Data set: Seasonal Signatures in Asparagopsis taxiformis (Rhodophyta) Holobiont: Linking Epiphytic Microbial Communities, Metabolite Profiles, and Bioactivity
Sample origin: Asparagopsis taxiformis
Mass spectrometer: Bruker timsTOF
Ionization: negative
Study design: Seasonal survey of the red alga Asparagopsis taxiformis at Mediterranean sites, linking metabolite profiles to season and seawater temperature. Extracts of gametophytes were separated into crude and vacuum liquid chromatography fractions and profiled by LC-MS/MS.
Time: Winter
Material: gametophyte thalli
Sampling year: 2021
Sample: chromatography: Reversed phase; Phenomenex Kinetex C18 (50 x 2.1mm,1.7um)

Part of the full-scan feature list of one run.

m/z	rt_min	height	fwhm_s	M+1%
783.5272	9.87	2.3e3	8	-
805.5056	9.87	2.0e3	47	-
282.2812	9.87	1.8e3	9	-
791.5426	9.87	1.8e3	23	-
453.3950	9.87	1.2e3	11	-
539.3278	9.87	1.2e3	17	-
680.3182	9.90	2.9e3	17	-
612.2734	9.90	2.8e3	9	-
305.0037	9.90	2.2e3	9	-
536.2954	9.90	2.0e3	11	-
127.0014	9.90	1.3e3	13	-
345.0166	9.93	1.8e3	11	-
563.2494	9.93	1.4e3	30	-
442.2656	9.96	1.9e3	41	-
465.3081	10.01	2.6e3	79	-
563.4322	10.01	2.3e3	26	-
821.5385	10.01	1.5e3	8	-
769.5038	10.04	2.4e3	17	-
367.2627	10.04	1.3e3	17	-
864.5220	10.06	2.9e3	58	-
343.2679	10.06	1.2e3	11	-
599.3180	10.09	1.9e3	15	-
441.3746	10.09	1.7e3	7	-
381.3738	10.09	1.6e3	15	-
804.5009	10.13	2.8e3	58	-
925.5660	10.15	2.6e3	9	-
842.4875	10.18	2.3e3	79	-
481.3027	10.18	2.2e3	112	-
126.9224	10.18	1.6e3	52	-
538.4479	10.21	2.8e3	7	-
630.4960	10.21	2.8e3	17	-
622.4659	10.21	1.9e3	13	-
644.5116	10.21	1.9e3	17	-
294.1795	10.21	1.3e3	16	-
938.3968	10.21	1.2e3	9	-
621.4741	10.25	2.6e3	29	-
742.6210	10.25	1.1e3	17	-
453.3954	10.28	2.5e3	30	-
851.5072	10.28	1.9e3	72	-
704.5712	10.31	1.8e3	38	-
733.5955	10.31	1.4e3	20	-
599.4684	10.34	1.9e3	11	-
865.5259	10.34	1.7e3	36	-
611.4681	10.40	2.2e3	8	-
392.3126	10.40	2.1e3	69	-
199.1707	10.40	2.1e3	97	-
325.3118	10.40	1.9e3	69	-
367.2628	10.40	1.7e3	26	-
725.4549	10.40	1.3e3	15	-
496.2826	10.43	2.1e3	11	-
214.8352	10.43	1.6e3	69	-
679.2763	10.43	1.6e3	25	-
680.3196	10.43	1.3e3	21	-
476.2761	10.47	2.7e3	15	-
332.2956	10.47	2.6e3	19	-
678.2784	10.47	2.2e3	17	-
218.8312	10.47	2.0e3	102	-
809.5424	10.47	2.0e3	30	-
669.4956	10.47	1.9e3	11	-
556.3020	10.47	1.7e3	8	-
405.0373	10.47	1.7e3	13	-
677.2794	10.50	2.0e3	34	-
517.2855	10.50	1.7e3	34	-
603.4415	10.50	1.3e3	11	-
871.5562	10.53	2.7e3	8	-
885.5730	10.53	2.4e3	8	-
467.4108	10.53	2.3e3	9	-
124.9244	10.53	1.5e3	50	-
927.4712	10.56	2.6e3	11	-
549.4223	10.56	1.7e3	17	-
852.5213	10.59	2.6e3	60	-
899.4816	10.59	1.8e3	13	-
171.1030	10.59	1.8e3	62	-
819.5701	10.59	1.6e3	23	-
576.4361	10.59	1.6e3	11	-
378.2963	10.59	1.5e3	37	-
853.4874	10.59	1.4e3	13	-
461.3629	10.62	2.7e3	9	-
735.4829	10.62	2.6e3	9	-
536.3831	10.62	2.2e3	60	-
363.1852	10.62	2.1e3	93	-
502.4195	10.62	1.3e3	31	-
487.3675	10.62	1.3e3	13	-
841.6044	10.65	2.6e3	40	53
829.6017	10.65	2.2e3	45	-
421.1490	10.65	1.6e3	62	-
734.3098	10.69	2.9e3	13	-
533.4566	10.69	1.9e3	9	-
563.4340	10.69	1.6e3	36	-
344.2805	10.72	2.8e3	13	-
365.2193	10.72	2.0e3	55	-
236.1060	10.72	1.6e3	56	-
345.2836	10.72	1.5e3	15	-
297.2439	10.72	1.5e3	21	-
732.2948	10.75	2.7e3	9	-
598.4611	10.75	2.3e3	8	-
843.6169	10.75	2.0e3	49	-
531.3742	10.75	1.8e3	65	-
486.2743	10.75	1.4e3	13	-
691.2873	10.75	1.3e3	23	-
